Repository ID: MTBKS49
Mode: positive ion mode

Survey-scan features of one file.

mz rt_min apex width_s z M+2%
705.444 14.65 5.6e1 15 - -
639.411 14.65 5.5e1 8 - -
391.288 14.66 4.4e1 18 - -
311.245 14.67 4.5e1 10 - -
264.543 14.68 1.6e2 8 - -
263.190 14.68 1.5e2 7 - -
326.235 14.68 4.3e1 5 - -
541.394 14.69 1.6e2 10 1 -
898.541 14.69 1.5e2 24 - -
264.866 14.69 9.5e1 6 - -
721.441 14.69 6.0e1 11 - -
294.246 14.69 4.8e1 4 - -
752.509 14.69 4.7e1 7 - -
238.183 14.69 4.3e1 9 - -
270.288 14.70 7.1e1 3 - -
265.189 14.70 6.5e1 5 - -
671.293 14.70 6.3e1 6 - -
184.987 14.70 4.5e1 20 - -
754.521 14.70 4.3e1 5 - -
244.952 14.70 4.2e1 5 - -
708.476 14.70 3.9e1 13 - -
627.286 14.71 1.7e2 9 - -
710.502 14.71 1.1e2 10 - -
643.287 14.71 9.2e1 14 - -
339.284 14.71 7.6e1 12 - -
731.471 14.71 7.3e1 29 - -
738.492 14.71 6.9e1 6 - -
328.254 14.71 6.5e1 11 - -
954.467 14.71 5.9e1 3 - -
879.530 14.71 5.6e1 8 - -
721.457 14.71 5.5e1 11 - -
777.447 14.71 4.8e1 5 - -
597.484 14.71 1.9e2 8 1 -
310.242 14.71 1.5e2 11 - -
278.251 14.71 1.5e2 10 - -
709.487 14.71 1.3e2 71 - -
559.408 14.71 1.0e2 4 1 -
766.493 14.71 5.8e1 6 - -
760.427 14.71 5.6e1 6 - -
739.479 14.71 5.2e1 6 - -
989.551 14.71 5.0e1 6 - -
533.349 14.71 4.0e1 6 - -
262.845 14.72 1.7e2 8 - -
494.329 14.72 1.1e2 20 - -
879.516 14.72 5.6e1 7 - -
899.539 14.72 5.1e1 3 - -
626.283 14.73 7.4e1 11 - -
182.963 14.73 6.1e1 5 - -
245.219 14.73 5.3e1 9 - -
767.499 14.73 5.2e1 5 - -
595.477 14.73 4.6e1 17 - -
723.447 14.73 4.2e1 4 - -
264.199 14.74 1.8e2 9 - -
759.428 14.74 1.1e2 8 - -
264.869 14.74 1.0e2 7 - -
643.449 14.74 4.0e1 4 - -
506.192 14.75 8.2e1 22 - -
573.492 14.75 7.0e1 8 - -
809.535 14.75 4.9e1 7 - -
822.540 14.75 4.4e1 3 - -
572.480 14.75 4.4e1 8 - -
898.532 14.76 1.4e2 7 - -
641.308 14.76 6.7e1 5 1 -
955.453 14.76 6.5e1 6 - -
451.279 14.76 5.9e1 12 - -
752.498 14.76 4.7e1 7 - -
766.504 14.76 4.1e1 4 - -
815.438 14.76 6.2e1 8 - -
919.519 14.77 9.4e1 26 1 -
659.301 14.77 6.9e1 8 - -
169.027 14.77 5.4e1 57 - -
607.121 14.77 5.3e1 5 - -
488.231 14.78 6.2e1 9 - -
705.445 14.78 5.1e1 2 - -
269.183 14.78 4.8e1 4 - -
607.299 14.79 5.5e1 16 - -
270.284 14.80 1.2e2 4 - -
703.302 14.80 6.6e1 5 - -
265.261 14.80 5.9e1 4 - -
618.425 14.80 5.6e1 10 - -
600.423 14.81 1.3e2 20 - -
736.491 14.81 7.9e1 14 - -
802.468 14.81 6.3e1 6 - -
809.545 14.81 4.0e1 7 - -
794.524 14.82 8.1e1 8 - -
631.398 14.82 8.0e1 4 - -
622.276 14.82 4.4e1 2 - -
585.228 14.82 5.3e1 5 - -
801.468 14.83 9.1e1 13 - -
687.300 14.83 8.0e1 9 - -
585.219 14.83 5.4e1 12 - -
774.502 14.83 4.4e1 7 - -
975.566 14.84 8.6e1 8 1 -
685.293 14.84 7.7e1 10 1 -
612.468 14.84 6.3e1 5 - -
650.425 14.84 4.1e1 7 - -
487.225 14.85 1.9e2 22 - -
409.383 14.85 5.0e1 16 - -
732.465 14.85 4.4e1 3 - -
557.165 14.85 3.9e1 7 - -
745.493 14.86 1.2e2 7 1 -
177.055 14.87 5.9e1 60 - -
672.284 14.87 4.8e1 9 - -
269.176 14.87 5.6e1 4 - -
585.457 14.87 4.8e1 4 - -
284.288 14.87 3.9e1 8 - -
740.522 14.87 3.9e1 6 - -
607.114 14.88 4.9e1 7 - -
899.538 14.88 4.4e1 3 - -
780.533 14.88 4.1e1 5 - -
897.546 14.89 1.7e2 4 - -
480.317 14.89 7.3e1 3 - -
625.305 14.89 7.0e1 5 - -
585.221 14.89 4.7e1 3 1 -
598.494 14.90 1.0e2 15 - -
829.514 14.90 8.0e1 7 1 -
726.507 14.90 7.0e1 36 - -
381.244 14.90 6.4e1 6 - -
403.154 14.90 4.8e1 12 - -
731.475 14.91 1.1e2 18 - -
354.338 14.91 7.1e1 10 - -
243.885 14.91 6.7e1 13 - -
631.403 14.91 6.5e1 3 - -
803.488 14.91 5.9e1 6 - -
339.275 14.91 5.8e1 6 - -
608.276 14.92 1.1e2 4 - -
727.499 14.92 6.1e1 9 - -
339.282 14.92 5.7e1 7 - -
781.486 14.92 5.5e1 4 - -
737.486 14.92 5.3e1 10 - -
771.474 14.92 4.1e1 6 - -
245.228 14.92 3.9e1 10 - -
748.486 14.93 1.6e2 8 1 -
845.504 14.93 8.3e1 4 1 -
707.467 14.93 7.8e1 31 - -
417.301 14.93 6.8e1 8 - -
480.309 14.93 6.5e1 3 - -
229.143 14.93 5.7e1 14 - -
571.475 14.93 1.1e2 50 - -
281.250 14.93 8.1e1 7 - -
337.170 14.93 7.4e1 7 - -
601.427 14.93 4.8e1 5 - -
595.483 14.93 4.3e1 12 - -
336.329 14.95 4.1e1 9 - -
1091.528 14.96 8.2e1 10 1 -
627.488 14.96 7.1e1 4 - -
645.269 14.96 7.0e1 6 - -
385.344 14.96 4.0e1 6 - -
809.551 14.96 3.9e1 5 - -
628.279 14.97 4.6e1 3 - -
623.723 14.98 1.6e2 4 - -
986.620 14.98 6.1e1 5 - -
609.447 14.98 4.4e1 6 - -
1260.572 14.98 7.1e1 3 - -
729.180 14.98 5.6e1 3 - -
1298.477 14.98 4.6e1 2 - -
710.290 14.99 1.5e2 8 1 -
1280.515 14.99 1.4e2 9 - -
691.266 14.99 1.2e2 9 - -
715.270 14.99 1.1e2 9 1 -
1070.537 14.99 1.0e2 4 1 -
1229.552 14.99 9.7e1 8 1 38
624.913 14.99 9.2e1 9 - -
675.262 14.99 7.8e1 5 - -
738.278 14.99 5.5e1 3 1 -
1271.520 14.99 5.1e1 9 1 -
184.987 14.99 5.1e1 22 - -
718.276 14.99 5.0e1 3 - -
740.289 14.99 4.8e1 8 - -
666.276 14.99 4.2e1 3 - -
692.272 15.00 1.0e2 10 - -
681.264 15.00 9.3e1 6 - -
743.268 15.00 6.4e1 7 - -
698.279 15.00 5.7e1 9 - -
1277.537 15.00 4.9e1 5 - -
749.491 15.00 4.6e1 3 - -
959.368 15.00 4.2e1 6 - -
726.285 15.01 1.7e2 9 1 -
667.271 15.01 1.5e2 10 - -
1069.544 15.01 1.4e2 9 1 27
1255.526 15.01 1.2e2 6 1 -
683.276 15.01 1.1e2 10 - -
641.286 15.01 9.0e1 9 - -
682.273 15.01 8.8e1 8 - -
742.282 15.01 8.6e1 9 - -
735.267 15.01 8.6e1 7 - -
1307.541 15.01 8.5e1 5 1 68
733.281 15.01 6.1e1 10 - -
1347.468 15.01 5.3e1 8 1 -
1323.522 15.01 5.0e1 5 - -
809.567 15.01 4.6e1 8 - -
1861.824 15.02 2.0e2 6 1 84
1274.541 15.02 9.7e1 8 - -
1289.538 15.02 9.4e1 8 1 -
1281.511 15.02 9.0e1 6 - -
722.283 15.02 7.5e1 10 - -
738.290 15.02 6.7e1 8 - -
699.278 15.03 1.8e2 10 1 108
1292.555 15.03 7.1e1 8 1 -
762.213 15.03 5.8e1 8 1 -
